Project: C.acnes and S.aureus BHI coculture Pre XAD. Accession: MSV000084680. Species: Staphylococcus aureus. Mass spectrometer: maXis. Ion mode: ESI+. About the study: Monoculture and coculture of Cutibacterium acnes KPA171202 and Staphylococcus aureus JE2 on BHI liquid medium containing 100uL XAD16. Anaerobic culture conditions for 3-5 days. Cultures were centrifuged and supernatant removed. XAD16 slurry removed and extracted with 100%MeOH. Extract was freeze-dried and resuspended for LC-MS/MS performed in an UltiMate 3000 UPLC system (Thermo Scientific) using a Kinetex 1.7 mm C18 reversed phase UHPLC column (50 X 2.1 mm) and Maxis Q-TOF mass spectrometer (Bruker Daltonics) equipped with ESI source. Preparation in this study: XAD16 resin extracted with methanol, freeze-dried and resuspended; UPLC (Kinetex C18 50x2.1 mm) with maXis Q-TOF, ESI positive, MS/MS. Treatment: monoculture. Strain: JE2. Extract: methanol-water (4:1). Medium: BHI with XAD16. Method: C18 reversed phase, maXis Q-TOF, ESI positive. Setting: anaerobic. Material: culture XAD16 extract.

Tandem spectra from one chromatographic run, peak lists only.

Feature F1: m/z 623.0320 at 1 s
# m/z|height
289.9437|6
290.9268|4
331.9538|10
351.9607|7
353.9548|4
373.9645|4
393.9708|19
395.9669|4
413.9772|12
415.9724|13
455.9873|17
457.9846|5
475.9932|20
477.9897|37
478.9875|4
540.0062|94
541.0096|11
558.0172|34
623.0321|100

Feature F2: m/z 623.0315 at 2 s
# m/z|height
287.9480|4
289.9436|6
290.9281|4
311.9477|4
329.9570|5
331.9549|11
351.9603|8
353.9563|4
393.9708|19
413.9772|13
415.9724|14
455.9874|19
457.9837|5
475.9940|21
477.9894|36
478.9863|4
540.0062|98
541.0083|11
558.0176|32
559.0210|4
623.0317|100

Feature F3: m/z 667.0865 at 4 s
# m/z|height
152.0548|4
186.9636|4
215.0059|4
239.0943|3
393.9626|4
460.7761|4
540.0021|16
558.0071|5
594.0284|3
622.0295|100
623.0358|27

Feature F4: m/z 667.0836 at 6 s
# m/z|height
164.9195|4
415.9729|5
540.0002|12
541.0052|5
558.0291|5
622.0278|100
623.0317|10

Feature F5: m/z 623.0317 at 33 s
# m/z|height
269.9379|4
287.9472|4
289.9432|7
291.9380|4
331.9541|13
351.9609|8
353.9559|5
373.9659|4
393.9710|22
395.9666|4
413.9768|15
415.9717|13
455.9871|19
457.9843|6
475.9935|23
477.9899|39
478.9873|5
540.0060|100
541.0078|10
558.0160|34
559.0189|5
623.0320|98

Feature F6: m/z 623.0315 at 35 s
# m/z|height
287.9481|4
289.9443|6
329.9586|4
331.9551|11
351.9607|8
353.9552|5
373.9649|4
393.9702|22
395.9660|5
413.9764|13
415.9725|14
455.9871|21
457.9836|6
475.9937|23
477.9893|38
478.9896|5
540.0057|99
541.0089|12
558.0163|35
559.0163|4
623.0320|100

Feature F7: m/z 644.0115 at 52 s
# m/z|height
158.9675|8
177.0602|57
178.0632|4
191.0760|100
192.0838|5
193.0383|5
200.0422|13
201.0408|5
207.0493|8
226.9523|30
242.9291|5
259.0606|6
271.0770|5
294.9354|4
313.0346|8
327.0527|10
345.1555|7
359.1679|9
362.9249|6
413.1347|7
441.2109|6
644.0156|52

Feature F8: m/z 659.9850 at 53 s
# m/z|height
158.9618|9
177.0599|47
191.0759|100
192.0804|9
200.0390|9
207.0501|13
226.9522|34
242.9282|5
259.0650|5
276.1006|8
313.0333|15
314.0432|7
321.0286|5
327.0514|25
345.1477|7
359.1641|9
389.0224|5
413.1304|6
427.1614|5
430.9235|7
456.1530|5
531.0069|5

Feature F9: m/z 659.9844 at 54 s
# m/z|height
106.9508|10
158.9634|25
174.9380|9
177.0599|37
191.0771|60
200.0403|9
207.0492|23
226.9503|100
232.9047|5
242.9252|23
313.0356|13
319.1381|5
321.0376|6
327.0540|22
343.0260|5
347.1422|5
362.9242|13
390.0933|5
413.1384|5
415.1337|7
430.9128|9
446.8790|7

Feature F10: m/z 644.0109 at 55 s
# m/z|height
106.9518|7
158.9643|30
174.9361|5
177.0612|35
191.0763|31
192.0785|8
200.0416|17
226.9509|100
242.9267|38
290.0121|4
294.9371|8
300.8950|4
313.0342|11
327.0548|10
362.9305|14
368.8849|4
370.1086|6
373.1579|8
430.9128|7
442.2289|4
566.8923|4
644.0161|27

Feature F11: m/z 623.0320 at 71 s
# m/z|height
269.9364|4
289.9418|7
329.9586|4
331.9549|8
351.9606|6
353.9551|4
373.9610|4
393.9698|19
395.9639|4
413.9786|13
415.9723|13
455.9880|20
457.9805|6
475.9929|17
477.9886|35
478.9900|4
540.0059|92
541.0086|11
558.0186|29
559.0204|4
623.0332|100

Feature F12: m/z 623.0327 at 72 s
# m/z|height
269.9373|4
287.9474|4
289.9438|4
331.9554|10
351.9614|8
352.9420|4
393.9713|21
413.9785|13
415.9707|14
455.9869|17
457.9824|6
475.9933|21
477.9890|36
478.9921|4
540.0065|92
541.0076|12
558.0172|31
623.0314|100

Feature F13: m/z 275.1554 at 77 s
# m/z|height
110.0724|5
119.0489|19
120.0828|9
128.1073|4
129.1017|34
136.0751|94
137.0797|9
143.0789|4
147.0434|7
156.0797|4
159.1167|4
166.0616|4
171.1508|3
173.1288|15
175.1212|9
187.1073|100
188.1115|11
200.1381|4
226.1187|3
227.1135|3
244.1639|4
258.1531|4

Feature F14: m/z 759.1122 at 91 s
# m/z|height
121.0640|25
136.0372|3
136.0607|5
138.0907|4
148.0639|2
269.9497|2
288.2032|3
357.0144|2
415.9717|3
454.9265|3
478.0026|2
478.9580|2
571.9219|3
622.0294|100
623.0345|12
644.0159|3
650.4843|2

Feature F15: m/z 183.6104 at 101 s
# m/z|height
95.0527|2
97.9708|1
110.0715|100
111.0746|8
114.0551|1
116.0714|2
119.0501|8
123.0456|4
136.0747|5
137.0797|1
138.0653|1
139.0863|1
156.0775|6
157.0968|2
162.1015|1
165.0550|1
166.0618|2
178.1335|2

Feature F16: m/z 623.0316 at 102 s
# m/z|height
289.9436|5
329.9578|4
331.9525|12
333.9472|4
351.9581|7
393.9690|21
395.9651|4
413.9761|13
415.9708|12
455.9869|18
457.9829|6
475.9922|21
477.9883|36
540.0051|95
541.0084|12
558.0160|35
559.0190|4
623.0313|100

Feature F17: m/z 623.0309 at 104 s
# m/z|height
289.9413|6
290.9269|4
329.9583|4
331.9543|10
351.9612|8
353.9579|4
373.9651|4
393.9701|22
413.9771|14
415.9724|14
455.9861|19
457.9847|5
475.9944|23
477.9887|40
540.0063|100
541.0076|11
558.0181|34
559.0222|5
623.0331|97

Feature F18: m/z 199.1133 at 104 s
# m/z|height
96.9619|3
98.0564|5
110.0712|100
111.0743|15
112.0860|3
120.0792|3
124.1109|3
128.9503|3
131.9720|3
138.0651|6
146.9576|5
154.0739|7
155.0815|3
166.0615|7
169.1004|4
169.1350|4
174.9722|3
178.1350|6
180.0981|4
181.1067|5
190.1342|3
197.1277|6

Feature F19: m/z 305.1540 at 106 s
# m/z|height
104.0529|2
110.0718|3
112.0828|2
115.0892|2
136.0749|30
138.0673|4
155.1185|3
156.1012|2
157.0979|3
184.1064|2
185.0948|13
201.1239|6
203.1049|8
204.1070|3
209.1020|14
210.1064|3
227.1139|100
228.1143|14
233.1263|2
244.1404|70
245.1430|10
275.1498|3

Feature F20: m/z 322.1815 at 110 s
# m/z|height
143.0809|16
143.1173|59
149.9820|7
151.9771|30
158.0939|13
171.0758|7
175.1190|40
177.9923|26
179.9702|17
186.0882|18
188.1055|12
197.9813|13
205.9877|14
233.1277|18
244.1673|8
261.1234|100
262.1302|24
269.1267|12
286.1528|7
303.1771|10
320.1713|41
322.1863|12

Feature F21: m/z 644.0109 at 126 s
# m/z|height
129.1049|10
155.0816|14
242.1140|6
244.1265|5
244.1667|25
263.1052|5
283.0229|5
286.1415|6
300.1258|6
305.0965|5
317.1010|5
330.1139|7
374.1689|9
454.1340|5
457.1962|9
486.2256|18
487.2216|8
488.2115|8
511.2419|6
538.2567|5
602.0378|4
644.0131|100

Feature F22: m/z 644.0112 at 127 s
# m/z|height
147.1083|7
155.0782|13
156.0759|6
171.0742|10
175.1157|16
177.0590|6
226.1585|8
242.1081|8
244.1634|24
315.2061|11
330.1090|20
332.1079|6
373.1622|8
375.1220|8
401.1544|7
457.2038|15
486.2239|19
488.1952|7
580.3137|17
581.3107|7
642.3136|8
644.0117|100

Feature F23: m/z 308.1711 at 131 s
# m/z|height
120.0827|2
125.0715|11
127.0847|5
136.0730|4
141.1020|2
154.0713|3
155.0812|83
156.0841|7
163.0805|1
166.0953|2
167.1163|16
168.1199|4
171.0749|1
173.0954|2
175.1222|2
177.0980|2
181.1050|2
195.1125|100
196.1141|11
231.1220|2
239.1113|1
308.1725|18

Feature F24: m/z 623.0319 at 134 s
# m/z|height
125.9908|4
287.9474|5
289.9422|7
290.9261|4
331.9536|11
351.9601|12
353.9556|4
373.9629|5
393.9696|21
395.9644|5
411.9774|4
413.9760|15
415.9719|15
455.9879|20
457.9830|6
475.9919|23
477.9898|39
478.9871|5
540.0056|100
541.0049|12
558.0166|32
623.0321|96

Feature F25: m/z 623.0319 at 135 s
# m/z|height
289.9428|7
291.9383|4
329.9585|4
331.9547|10
333.9497|4
351.9605|9
353.9564|4
373.9628|4
393.9704|20
395.9657|4
413.9764|12
415.9731|14
455.9867|18
457.9852|5
475.9926|22
477.9898|35
478.9872|4
540.0060|100
541.0098|11
558.0162|32
559.0227|4
623.0314|98

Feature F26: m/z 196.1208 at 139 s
# m/z|height
97.0766|4
98.0637|4
103.0551|15
113.0288|4
116.9803|4
120.0802|100
121.0829|6
123.0924|4
124.1100|7
129.1022|5
130.0856|10
135.0446|9
141.1356|11
147.1119|8
149.1114|5
153.1353|4
154.0761|7
158.0855|4
166.9495|5
169.1325|16
173.0207|5
194.0809|4

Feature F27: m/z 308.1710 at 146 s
# m/z|height
106.0516|3
110.0733|7
122.0783|3
125.0712|3
130.0530|3
130.1049|3
136.0707|3
138.0610|3
152.1069|3
155.0898|3
167.1160|10
168.1251|3
169.0978|3
169.1335|3
175.1133|3
186.1311|3
195.1119|100
196.1164|15
197.1294|6
211.1040|4
244.1625|3
308.1703|14

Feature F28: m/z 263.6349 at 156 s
# m/z|height
102.0580|3
103.0551|3
109.0660|3
110.0709|100
111.0733|8
120.0821|12
122.0728|4
136.0816|4
141.0601|5
143.1194|4
144.1229|7
156.0758|11
166.0619|16
185.1026|4
209.1031|17
210.1077|4
223.1569|8
226.1546|3
227.1139|74
228.1182|12
244.1656|5
251.1471|8

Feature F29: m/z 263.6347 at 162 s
# m/z|height
110.0711|100
112.0836|7
120.0787|14
143.1191|6
147.1097|9
166.0617|12
181.1082|11
185.1035|7
209.1017|6
223.1513|7
225.1719|7
226.1546|8
227.1140|53
228.1145|13
231.1237|8
234.1271|7
235.1222|5
237.0981|6
244.1641|10
245.1486|7
251.1478|9
252.1600|7

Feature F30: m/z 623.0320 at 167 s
# m/z|height
287.9481|4
289.9457|7
311.9489|4
331.9548|11
351.9609|7
353.9542|4
373.9659|4
393.9714|20
395.9674|4
413.9777|12
415.9720|12
455.9868|20
457.9822|5
475.9957|21
477.9906|36
540.0056|93
541.0095|11
558.0150|30
623.0300|100
